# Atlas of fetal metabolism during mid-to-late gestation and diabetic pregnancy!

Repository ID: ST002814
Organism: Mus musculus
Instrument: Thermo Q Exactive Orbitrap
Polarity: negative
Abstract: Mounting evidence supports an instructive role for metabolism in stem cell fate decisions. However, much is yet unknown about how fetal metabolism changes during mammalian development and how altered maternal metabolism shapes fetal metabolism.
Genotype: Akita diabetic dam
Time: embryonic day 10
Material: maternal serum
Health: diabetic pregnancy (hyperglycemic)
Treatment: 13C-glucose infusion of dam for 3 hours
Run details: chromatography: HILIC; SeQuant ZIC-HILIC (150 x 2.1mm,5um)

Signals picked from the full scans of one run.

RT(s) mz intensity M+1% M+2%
964 204.9118 2.1e5 - -
964 244.9045 1.7e5 - -
964 312.0098 6.8e4 - -
964 183.0302 6.2e4 - -
964 234.9435 5.0e4 - -
964 460.8405 3.7e4 - -
964 342.8714 3.6e4 - -
964 260.9220 2.8e4 - -
964 72.9681 2.6e4 - -
964 343.8686 2.5e4 - -
964 290.8868 2.5e4 - -
964 365.8632 2.3e4 - -
964 146.9643 2.1e4 - -
964 384.8411 1.8e4 - -
964 118.0074 1.3e4 - -
964 498.7961 1.2e4 - -
968 310.8762 1.4e5 - -
968 264.9072 7.2e4 - -
968 377.9812 5.2e4 - -
968 300.9152 4.6e4 - -
968 426.8534 3.6e4 - -
968 429.8356 3.6e4 - -
968 335.8806 3.5e4 - -
968 288.8944 3.3e4 - -
968 316.8916 3.0e4 - -
968 442.8294 2.7e4 - -
968 382.8639 2.4e4 - -
968 418.8463 2.2e4 - -
968 385.8596 1.9e4 - -
968 348.8704 1.7e4 - -
968 437.8231 1.7e4 - -
968 526.8134 1.6e4 - -
968 394.8579 1.5e4 - -
968 304.8998 1.5e4 - -
968 450.8283 1.5e4 - -
968 200.0017 1.4e4 - -
968 246.9026 1.3e4 - -
968 373.8513 1.3e4 - -
968 346.8525 1.2e4 - -
968 282.9007 1.2e4 - -
968 226.9353 1.2e4 - -
971 416.8401 1.2e5 - -
971 350.8685 1.1e5 - -
971 370.8707 5.5e4 - -
971 388.8626 5.1e4 - -
971 448.8346 4.9e4 - -
971 330.8787 4.5e4 - -
971 421.8481 4.3e4 - -
971 368.8660 4.0e4 - -
971 417.9736 2.8e4 - -
971 454.8358 2.4e4 - -
971 483.9447 2.1e4 - -
971 532.8173 1.9e4 - -
971 461.9628 1.2e4 - -
975 373.8831 8.7e4 - -
975 182.9907 8.7e4 - -
975 384.8743 5.4e4 - -
975 436.8431 4.9e4 - -
975 441.8444 4.4e4 - -
975 540.8171 3.9e4 - -
975 318.8868 3.9e4 - -
975 320.9013 3.7e4 - -
975 406.8681 2.7e4 - -
975 434.8535 2.7e4 - -
975 184.8915 2.5e4 - -
975 589.9085 2.0e4 - -
975 461.8374 1.9e4 - -
975 210.0791 1.6e4 - -
978 366.8841 7.6e4 - -
978 452.8500 6.2e4 - -
978 333.8965 4.0e4 - -
978 640.7758 3.6e4 - -
978 432.8563 2.6e4 - -
978 184.9513 2.5e4 - -
978 184.9527 2.5e4 - -
978 156.1012 2.1e4 - -
978 182.9789 2.0e4 - -
982 505.8319 7.5e4 - -
985 754.0779 1.6e5 - -
985 844.7184 1.3e5 - -
985 767.4098 1.1e5 - -
985 100.9802 1.1e5 - -
985 950.6832 9.0e4 - -
985 138.0180 5.6e4 - -
985 825.0559 4.1e4 - -
988 877.7031 2.1e5 - -
988 134.9838 1.4e5 - -
988 789.4000 1.3e5 - -
988 732.0885 1.1e5 - -
988 860.0416 1.1e5 - -
988 873.3724 8.5e4 - -
988 772.2403 5.4e4 - -
988 178.9738 5.0e4 - -
988 135.0435 4.0e4 - -
988 184.9876 3.2e4 - -
992 100.9943 4.5e5 - -
992 100.9579 2.9e5 - -
992 200.9557 2.5e5 - -
992 101.0118 2.4e5 - -
992 160.9632 8.0e4 - -
